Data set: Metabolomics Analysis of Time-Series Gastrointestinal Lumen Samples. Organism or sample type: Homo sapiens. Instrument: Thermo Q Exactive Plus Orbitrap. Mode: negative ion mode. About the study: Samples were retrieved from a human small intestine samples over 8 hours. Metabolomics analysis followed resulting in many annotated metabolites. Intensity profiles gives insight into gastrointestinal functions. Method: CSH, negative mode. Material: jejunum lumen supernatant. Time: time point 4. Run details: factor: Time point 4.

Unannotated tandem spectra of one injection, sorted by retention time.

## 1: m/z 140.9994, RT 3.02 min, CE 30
83.0491  85, 120.4172  100.

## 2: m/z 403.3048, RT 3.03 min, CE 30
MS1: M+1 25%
110.9385  16, 193.8082  17, 195.9712  17, 377.6519  20, 403.3070  100.

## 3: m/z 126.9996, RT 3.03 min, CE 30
74.1956  86, 77.8573  100, 92.4056  76.

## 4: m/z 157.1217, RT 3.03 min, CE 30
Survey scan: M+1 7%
75.0072  4, 93.0524  4, 96.9749  3, 98.9379  8, 113.0953  2, 113.9245  31, 124.0147  2, 157.1217  100.

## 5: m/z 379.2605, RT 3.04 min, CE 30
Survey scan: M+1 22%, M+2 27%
82.0068  18, 198.0306  42, 198.0521  39, 283.2632  100, 314.8719  27.

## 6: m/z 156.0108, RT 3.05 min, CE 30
78.9719  1, 79.9795  3, 92.0490  44, 156.0109  100.

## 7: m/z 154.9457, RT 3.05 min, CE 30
154.9456  100.

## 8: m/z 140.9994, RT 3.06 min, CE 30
96.5403  86, 123.4189  100.

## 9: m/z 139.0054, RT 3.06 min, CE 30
82.1025  4, 84.2260  4, 96.9585  100, 111.5430  4, 139.0056  28.

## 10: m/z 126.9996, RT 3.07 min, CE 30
72.7287  96, 122.9638  100.

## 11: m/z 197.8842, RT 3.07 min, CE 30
134.0959  100, 192.8168  57, 193.1407  56.

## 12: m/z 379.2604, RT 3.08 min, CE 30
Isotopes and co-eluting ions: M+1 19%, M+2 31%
79.8445  22, 128.1812  21, 198.0393  100, 283.2620  86, 326.4988  21.

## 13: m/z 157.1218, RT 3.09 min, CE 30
75.0073  5, 82.1058  4, 84.9450  3, 93.0521  14, 96.9742  4, 98.9373  15, 113.0955  4, 113.9249  54, 115.9417  3, 157.1218  100.

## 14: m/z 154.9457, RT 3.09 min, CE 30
72.9914  1, 154.9457  100.

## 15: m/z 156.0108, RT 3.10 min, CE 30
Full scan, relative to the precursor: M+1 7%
78.9717  1, 79.9792  2, 92.0489  47, 156.0108  100.

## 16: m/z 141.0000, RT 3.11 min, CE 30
101.8065  88, 111.3069  94, 114.1936  100, 119.1826  98.

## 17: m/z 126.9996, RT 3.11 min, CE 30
73.5152  100, 74.1170  96, 75.4458  97, 79.2414  88, 85.6678  89.

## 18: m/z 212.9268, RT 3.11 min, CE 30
92.0489  15, 93.0520  19, 136.0419  13, 137.0446  7, 140.9999  13, 142.0032  19, 147.0994  51, 148.1116  8, 149.1149  100, 156.0108  9, 157.0141  13.

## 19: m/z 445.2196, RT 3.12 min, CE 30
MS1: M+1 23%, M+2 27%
77.9694  44, 215.2616  47, 331.2680  100.

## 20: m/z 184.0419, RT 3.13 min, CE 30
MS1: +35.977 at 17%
76.9682  3, 94.9792  4, 166.0316  9, 184.0419  100.

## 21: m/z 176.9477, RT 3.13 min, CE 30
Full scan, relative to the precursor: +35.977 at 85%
94.9789  14, 156.9414  100, 158.9369  10, 176.9475  17.

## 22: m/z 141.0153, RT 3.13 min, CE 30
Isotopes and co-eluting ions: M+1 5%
75.4634  70, 77.5218  89, 80.5660  82, 86.4050  100.

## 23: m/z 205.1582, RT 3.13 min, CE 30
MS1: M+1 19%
114.9019  1, 153.1280  1, 203.2087  2, 205.1585  100.

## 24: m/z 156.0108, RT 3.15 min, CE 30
78.9719  1, 79.9795  2, 92.0490  43, 156.0108  100.

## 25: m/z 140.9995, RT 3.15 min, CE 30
81.3536  100.

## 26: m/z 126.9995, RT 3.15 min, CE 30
94.3550  100.

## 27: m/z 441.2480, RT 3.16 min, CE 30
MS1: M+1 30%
81.9205  6, 121.8786  6, 130.0140  6, 194.9381  22, 276.8859  10, 276.9425  23, 294.8965  11, 311.1489  13, 358.8892  38, 380.2755  8, 381.2276  100.

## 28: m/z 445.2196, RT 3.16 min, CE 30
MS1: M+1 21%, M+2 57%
161.8457  26, 203.2078  27, 269.8417  24, 313.2555  48, 331.2661  100.

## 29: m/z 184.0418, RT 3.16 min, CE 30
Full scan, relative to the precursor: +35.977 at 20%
76.9682  5, 131.9390  2, 140.9986  2, 156.0897  2, 166.0314  12, 184.0420  100.

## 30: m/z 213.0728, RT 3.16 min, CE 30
92.0490  16, 93.0522  22, 136.0423  17, 137.0457  12, 141.0000  15, 142.0034  19, 147.0993  49, 148.1119  10, 149.1150  100, 156.0107  10, 157.0143  14.

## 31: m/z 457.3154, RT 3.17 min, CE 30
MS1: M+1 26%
119.1241  29, 193.7978  34, 203.2106  57, 280.7282  33, 362.0962  35, 392.8524  100.

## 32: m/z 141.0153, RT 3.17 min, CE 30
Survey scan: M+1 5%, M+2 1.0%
87.7408  100, 93.7535  96, 99.1165  92.

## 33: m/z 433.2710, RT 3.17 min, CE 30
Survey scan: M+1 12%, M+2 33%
118.1042  68, 138.8707  83, 206.0777  78, 278.3156  100, 292.0670  83.

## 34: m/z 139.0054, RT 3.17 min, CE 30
96.9584  100, 96.9744  17, 124.9829  4, 139.0049  32.

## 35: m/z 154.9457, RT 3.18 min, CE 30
72.9913  2, 154.9458  100.

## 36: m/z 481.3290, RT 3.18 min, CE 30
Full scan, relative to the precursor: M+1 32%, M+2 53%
103.0675  91, 107.0117  97, 391.2295  100.

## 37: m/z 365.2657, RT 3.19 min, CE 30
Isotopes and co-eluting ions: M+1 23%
283.2631  100, 365.2654  18.

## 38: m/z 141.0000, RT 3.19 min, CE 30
95.8554  66, 98.9542  100, 100.0558  81, 120.0486  86, 121.0652  65, 132.0530  74, 134.0890  73.

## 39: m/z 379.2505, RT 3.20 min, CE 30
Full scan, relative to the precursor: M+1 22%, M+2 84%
283.2629  100.

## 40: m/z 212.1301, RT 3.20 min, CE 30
92.0489  34, 136.0421  27, 140.9999  36, 146.0958  49, 148.1114  100, 156.0106  25.
